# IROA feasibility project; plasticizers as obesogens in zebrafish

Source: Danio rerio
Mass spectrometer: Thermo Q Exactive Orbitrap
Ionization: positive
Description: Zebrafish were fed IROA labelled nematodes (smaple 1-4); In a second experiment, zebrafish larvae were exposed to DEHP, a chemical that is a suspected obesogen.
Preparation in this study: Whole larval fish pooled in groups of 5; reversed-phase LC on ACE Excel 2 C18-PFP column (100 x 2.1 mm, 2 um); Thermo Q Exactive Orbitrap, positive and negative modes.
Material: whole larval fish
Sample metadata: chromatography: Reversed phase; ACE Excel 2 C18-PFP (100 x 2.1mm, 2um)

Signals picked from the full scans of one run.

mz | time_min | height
108.011 | 0.70 | 7.2e4
182.936 | 0.70 | 6.7e4
219.948 | 0.70 | 5.2e4
279.956 | 0.70 | 4.7e4
170.011 | 0.70 | 2.5e5
171.005 | 0.70 | 1.9e5
145.061 | 0.70 | 1.7e5
225.015 | 0.70 | 1.1e5
229.906 | 0.70 | 7.9e4
127.021 | 0.70 | 6.6e4
185.053 | 0.70 | 5.3e4
121.068 | 0.70 | 3.3e5
115.050 | 0.70 | 5.0e4
215.069 | 0.71 | 1.9e5
185.032 | 0.71 | 1.9e5
119.081 | 0.71 | 1.5e5
380.976 | 0.71 | 9.2e4
131.081 | 0.71 | 5.5e4
350.084 | 0.71 | 5.4e4
245.079 | 0.71 | 8.8e4
151.047 | 0.71 | 8.6e4
154.016 | 0.71 | 6.9e4
129.066 | 0.71 | 6.8e4
92.059 | 0.71 | 6.5e4
70.065 | 0.71 | 5.6e4
149.940 | 0.71 | 5.1e4
320.988 | 0.71 | 4.7e4
170.092 | 0.71 | 3.5e5
106.086 | 0.71 | 3.0e5
283.000 | 0.71 | 1.3e5
191.039 | 0.71 | 6.2e4
175.143 | 0.72 | 3.3e5
142.048 | 0.72 | 2.3e5
231.028 | 0.72 | 1.6e5
208.982 | 0.72 | 9.7e4
131.047 | 0.72 | 8.5e4
174.953 | 0.72 | 7.2e4
75.031 | 0.72 | 5.6e4
129.055 | 0.72 | 5.0e4
172.957 | 0.72 | 1.9e5
269.017 | 0.72 | 1.7e5
140.995 | 0.72 | 1.2e5
316.994 | 0.72 | 1.1e5
293.145 | 0.72 | 8.8e4
121.062 | 0.72 | 8.0e4
233.026 | 0.72 | 6.5e4
206.124 | 0.72 | 5.9e4
168.006 | 0.72 | 1.9e5
89.035 | 0.72 | 1.4e5
206.055 | 0.72 | 1.2e5
270.118 | 0.72 | 1.2e5
159.001 | 0.72 | 9.8e4
219.026 | 0.72 | 9.4e4
179.514 | 0.72 | 7.7e4
150.038 | 0.72 | 7.5e4
154.967 | 0.72 | 6.6e4
127.039 | 0.73 | 4.1e5
145.050 | 0.73 | 3.8e5
85.028 | 0.73 | 3.4e5
265.023 | 0.73 | 3.0e5
163.060 | 0.73 | 2.2e5
148.536 | 0.73 | 2.1e5
141.032 | 0.73 | 9.0e4
280.995 | 0.73 | 8.5e4
126.989 | 0.73 | 6.2e4
247.057 | 0.73 | 5.0e4
130.526 | 0.73 | 3.8e5
151.039 | 0.73 | 2.5e5
128.023 | 0.73 | 1.3e5
220.093 | 0.73 | 8.3e4
287.063 | 0.73 | 7.1e4
152.037 | 0.73 | 2.0e5
119.018 | 0.73 | 1.1e5
160.044 | 0.73 | 6.6e4
142.496 | 0.73 | 5.7e4
131.542 | 0.73 | 5.3e4
177.087 | 0.73 | 4.9e4
140.033 | 0.74 | 1.5e5
97.991 | 0.74 | 5.2e4
285.118 | 0.74 | 2.1e5
326.108 | 0.74 | 1.6e5
138.581 | 0.74 | 1.3e5
134.081 | 0.74 | 1.1e5
152.520 | 0.74 | 9.7e4
152.031 | 0.74 | 8.4e4
164.028 | 0.74 | 8.3e4
204.017 | 0.74 | 8.3e4
138.512 | 0.74 | 6.5e4
183.539 | 0.74 | 5.3e4
123.026 | 0.74 | 5.2e4
366.070 | 0.74 | 5.0e4
99.512 | 0.74 | 4.8e4
79.520 | 0.74 | 1.1e5
229.031 | 0.74 | 1.1e5
284.105 | 0.74 | 1.0e5
227.034 | 0.74 | 5.9e4
117.029 | 0.74 | 5.5e4
149.057 | 0.75 | 3.5e5
98.512 | 0.75 | 2.3e5
131.034 | 0.75 | 1.7e5
122.027 | 0.75 | 1.4e5
161.526 | 0.75 | 9.3e4
157.537 | 0.75 | 8.4e4
121.520 | 0.75 | 7.5e4
333.060 | 0.75 | 7.5e4
75.031 | 0.75 | 5.9e4
186.007 | 0.75 | 5.9e4
155.010 | 0.75 | 5.9e4
308.097 | 0.75 | 5.3e4
115.579 | 0.75 | 4.9e4
127.989 | 0.75 | 4.9e4
121.072 | 0.75 | 2.1e5
144.992 | 0.75 | 1.0e5
173.034 | 0.75 | 9.8e4
199.044 | 0.75 | 7.5e4
88.521 | 0.75 | 7.2e4
142.976 | 0.75 | 6.9e4
232.012 | 0.75 | 5.6e4
290.087 | 0.75 | 5.6e4
167.092 | 0.75 | 4.9e4
177.062 | 0.75 | 3.6e5
204.097 | 0.75 | 2.5e5
189.039 | 0.75 | 1.4e5
221.076 | 0.75 | 9.5e4
224.076 | 0.75 | 9.3e4
164.109 | 0.75 | 9.2e4
216.072 | 0.75 | 8.1e4
142.050 | 0.75 | 7.4e4
166.543 | 0.75 | 7.1e4
124.526 | 0.75 | 6.8e4
75.026 | 0.76 | 1.1e5
132.004 | 0.76 | 1.1e5
280.092 | 0.76 | 1.0e5
161.092 | 0.76 | 8.8e4
134.056 | 0.76 | 7.6e4
150.112 | 0.76 | 3.0e5
191.065 | 0.76 | 2.9e5
83.022 | 0.76 | 1.3e5
204.009 | 0.76 | 1.2e5
331.099 | 0.76 | 1.0e5
490.176 | 0.76 | 8.4e4
120.514 | 0.76 | 5.9e4
156.036 | 0.76 | 5.5e4
278.054 | 0.76 | 5.2e4
125.539 | 0.76 | 5.2e4
248.087 | 0.77 | 1.3e5
136.097 | 0.77 | 8.7e4
132.022 | 0.77 | 8.5e4
113.071 | 0.77 | 7.6e4
353.080 | 0.77 | 6.9e4
190.030 | 0.77 | 6.4e4
133.531 | 0.77 | 5.5e4
214.058 | 0.77 | 5.3e4
119.034 | 0.77 | 1.6e5
76.076 | 0.77 | 1.3e5
116.036 | 0.77 | 7.9e4
173.041 | 0.77 | 6.6e4
530.151 | 0.77 | 4.7e4
177.007 | 0.77 | 4.1e5
112.028 | 0.77 | 2.9e5
207.097 | 0.77 | 1.9e5
192.979 | 0.77 | 1.8e5
107.031 | 0.77 | 1.0e5
126.523 | 0.77 | 8.1e4
117.518 | 0.77 | 7.4e4
305.113 | 0.77 | 6.0e4
131.001 | 0.77 | 5.3e4
134.023 | 0.77 | 4.7e4
365.105 | 0.78 | 3.1e5
164.128 | 0.78 | 3.1e5
93.055 | 0.78 | 2.8e5
200.044 | 0.78 | 2.4e5
237.062 | 0.78 | 2.2e5
177.134 | 0.78 | 1.6e5
75.044 | 0.78 | 1.2e5
306.213 | 0.78 | 8.7e4
86.518 | 0.78 | 5.4e4
427.076 | 0.78 | 5.2e4
237.180 | 0.78 | 2.8e5
175.144 | 0.78 | 2.4e5
168.990 | 0.78 | 1.2e5
146.081 | 0.78 | 1.1e5
93.020 | 0.78 | 6.5e4
191.038 | 0.78 | 6.2e4
195.047 | 0.78 | 1.8e5
143.063 | 0.78 | 1.3e5
220.557 | 0.78 | 1.2e5
79.520 | 0.78 | 1.1e5
113.034 | 0.78 | 7.9e4
291.130 | 0.79 | 2.4e5
356.076 | 0.79 | 1.8e5
281.207 | 0.79 | 1.1e5
120.060 | 0.79 | 1.1e5
332.094 | 0.79 | 7.2e4
183.539 | 0.79 | 6.5e4
273.120 | 0.79 | 1.9e5
292.103 | 0.79 | 1.0e5
234.108 | 0.79 | 9.5e4
172.082 | 0.79 | 8.1e4
274.091 | 0.79 | 8.0e4
145.026 | 0.79 | 6.7e4
126.019 | 0.79 | 6.2e4
374.225 | 0.79 | 5.8e4
352.245 | 0.79 | 7.6e4
126.052 | 0.79 | 6.0e4
136.508 | 0.79 | 5.1e4
195.548 | 0.79 | 4.9e4
181.033 | 0.80 | 2.4e5
79.520 | 0.80 | 1.1e5
137.527 | 0.80 | 3.9e5
116.046 | 0.80 | 3.3e5
202.039 | 0.80 | 8.5e4
154.026 | 0.80 | 8.1e4
143.579 | 0.80 | 7.4e4
114.055 | 0.80 | 1.7e5
119.516 | 0.80 | 8.1e4
139.531 | 0.81 | 2.3e5
81.014 | 0.81 | 7.8e4
149.034 | 0.81 | 6.2e4
177.087 | 0.81 | 4.1e5
204.086 | 0.81 | 2.6e5
117.055 | 0.81 | 1.5e5
222.096 | 0.81 | 1.2e5
198.062 | 0.81 | 1.1e5
245.026 | 0.81 | 9.6e4
148.043 | 0.81 | 6.4e4
153.510 | 0.81 | 5.3e4
187.024 | 0.81 | 3.0e5
105.104 | 0.81 | 2.9e5
240.071 | 0.81 | 1.7e5
160.518 | 0.81 | 1.6e5
169.013 | 0.81 | 1.3e5
203.052 | 0.81 | 1.1e5
99.044 | 0.81 | 6.8e4
199.987 | 0.81 | 6.5e4
222.060 | 0.81 | 6.0e4
124.015 | 0.81 | 5.2e4
163.060 | 0.82 | 2.2e5
198.097 | 0.82 | 8.8e4
207.207 | 0.82 | 7.9e4
130.525 | 0.82 | 6.6e4
226.055 | 0.82 | 6.4e4
150.022 | 0.82 | 2.4e5
191.018 | 0.82 | 6.2e4
333.074 | 0.82 | 5.9e4
191.102 | 0.83 | 4.1e5
115.087 | 0.83 | 2.5e5
200.076 | 0.83 | 6.8e4
243.183 | 0.83 | 2.0e5
182.048 | 0.83 | 1.3e5
118.050 | 0.83 | 1.2e5
292.577 | 0.83 | 9.4e4
298.096 | 0.83 | 7.6e4
262.103 | 0.83 | 6.5e4
264.076 | 0.84 | 1.2e5
620.236 | 0.84 | 5.3e4
88.521 | 0.84 | 4.9e4
117.068 | 0.84 | 2.4e5
524.147 | 0.84 | 2.1e5
205.081 | 0.84 | 1.5e5
109.029 | 0.84 | 1.2e5
271.045 | 0.84 | 6.3e4
301.582 | 0.84 | 5.9e4
177.039 | 0.84 | 2.5e5
146.520 | 0.84 | 1.4e5
131.034 | 0.84 | 8.8e4
223.074 | 0.84 | 6.5e4
217.031 | 0.84 | 5.5e4
298.113 | 0.85 | 2.0e5
589.128 | 0.85 | 8.6e4
274.061 | 0.85 | 8.4e4
321.053 | 0.85 | 7.5e4
134.027 | 0.85 | 7.4e4
644.236 | 0.85 | 6.4e4
189.046 | 0.85 | 6.2e4
559.094 | 0.85 | 4.9e4
365.105 | 0.85 | 3.8e5
280.051 | 0.85 | 1.7e5
129.102 | 0.85 | 9.1e4
487.164 | 0.85 | 8.6e4
211.551 | 0.85 | 7.4e4
221.112 | 0.85 | 7.2e4
257.074 | 0.85 | 1.2e5
112.050 | 0.85 | 1.0e5
360.150 | 0.85 | 6.8e4
221.045 | 0.86 | 1.1e5
200.044 | 0.86 | 1.0e5
199.063 | 0.86 | 3.3e5
161.092 | 0.86 | 2.1e5
129.066 | 0.86 | 7.6e4
338.123 | 0.86 | 5.7e4
248.124 | 0.86 | 5.6e4
245.061 | 0.87 | 7.6e4
658.224 | 0.87 | 5.1e4
126.972 | 0.87 | 4.7e4
72.055 | 0.88 | 1.6e5
112.062 | 0.88 | 1.2e5
252.175 | 0.88 | 6.7e4
81.014 | 0.88 | 7.3e4
235.092 | 0.88 | 1.6e5
87.079 | 0.88 | 1.5e5
288.147 | 0.88 | 1.3e5
266.164 | 0.89 | 4.1e5
276.118 | 0.89 | 2.6e5
416.197 | 0.89 | 2.5e5
271.138 | 0.89 | 2.3e5
136.092 | 0.89 | 1.6e5
216.029 | 0.89 | 1.5e5
97.534 | 0.89 | 7.6e4
115.050 | 0.89 | 6.6e4
419.216 | 0.89 | 6.2e4
114.971 | 0.89 | 5.0e4
70.514 | 0.89 | 4.8e4
117.102 | 0.89 | 2.2e5
139.964 | 0.89 | 1.6e5
160.518 | 0.89 | 1.2e5
118.984 | 0.89 | 6.7e4
547.265 | 0.89 | 6.6e4
176.041 | 0.89 | 5.6e4
102.013 | 0.89 | 5.1e4
187.024 | 0.89 | 2.4e5
144.066 | 0.89 | 1.4e5
157.077 | 0.89 | 1.3e5
79.520 | 0.89 | 1.3e5
106.086 | 0.89 | 1.2e5
245.026 | 0.89 | 9.9e4
148.039 | 0.89 | 6.4e4
273.119 | 0.89 | 6.2e4
170.032 | 0.90 | 2.6e5
214.051 | 0.90 | 2.6e5
142.962 | 0.90 | 7.1e4
187.071 | 0.90 | 6.9e4
151.512 | 0.90 | 5.6e4
100.076 | 0.90 | 5.1e4
169.013 | 0.90 | 3.9e5
116.107 | 0.90 | 3.6e5
240.072 | 0.90 | 1.2e5
222.060 | 0.90 | 6.0e4
160.096 | 0.90 | 5.3e4
205.081 | 0.90 | 2.4e5
173.042 | 0.90 | 1.4e5
191.102 | 0.90 | 1.3e5
183.032 | 0.90 | 1.0e5
91.524 | 0.90 | 5.8e4
173.092 | 0.91 | 9.5e4
179.004 | 0.91 | 7.4e4
262.102 | 0.91 | 9.7e4
245.135 | 0.91 | 7.1e4
171.051 | 0.91 | 6.3e4
90.091 | 0.92 | 1.4e5
88.521 | 0.92 | 5.2e4
104.070 | 0.92 | 2.9e5
196.072 | 0.92 | 2.7e5
82.026 | 0.92 | 1.7e5
88.076 | 0.92 | 1.1e5
267.117 | 0.92 | 9.7e4
142.025 | 0.92 | 8.5e4
211.043 | 0.92 | 5.1e4
117.085 | 0.92 | 2.6e5
122.019 | 0.92 | 2.5e5
152.584 | 0.92 | 1.0e5
249.107 | 0.92 | 9.6e4
189.061 | 0.92 | 7.2e4
257.147 | 0.92 | 6.9e4
253.127 | 0.92 | 6.8e4
118.050 | 0.93 | 8.3e4
152.022 | 0.93 | 6.2e4
184.072 | 0.93 | 1.6e5
79.520 | 0.93 | 1.0e5
184.094 | 0.94 | 3.2e5
200.068 | 0.94 | 5.5e4
210.060 | 0.94 | 1.9e5
127.072 | 0.94 | 9.8e4
157.021 | 0.94 | 7.0e4
166.026 | 0.95 | 1.8e5
205.118 | 0.95 | 1.3e5
215.016 | 0.95 | 1.1e5
175.107 | 0.95 | 1.1e5
187.107 | 0.95 | 5.4e4
154.518 | 0.95 | 4.7e4
353.090 | 0.96 | 1.1e5
127.050 | 0.96 | 9.1e4
123.594 | 0.96 | 5.3e4
317.080 | 0.96 | 1.9e5
219.098 | 0.96 | 8.7e4
136.543 | 0.96 | 6.9e4
113.038 | 0.97 | 1.0e5
160.037 | 0.97 | 3.0e5
214.082 | 0.97 | 1.5e5
176.011 | 0.97 | 7.7e4
104.034 | 0.98 | 6.1e4
282.117 | 0.98 | 3.8e5
181.049 | 0.98 | 1.1e5
169.541 | 0.98 | 7.6e4
162.008 | 0.99 | 1.0e5
185.030 | 1.00 | 7.2e4
120.065 | 1.00 | 6.3e4
166.084 | 1.01 | 1.5e5
324.059 | 1.01 | 1.2e5
249.108 | 1.01 | 8.9e4
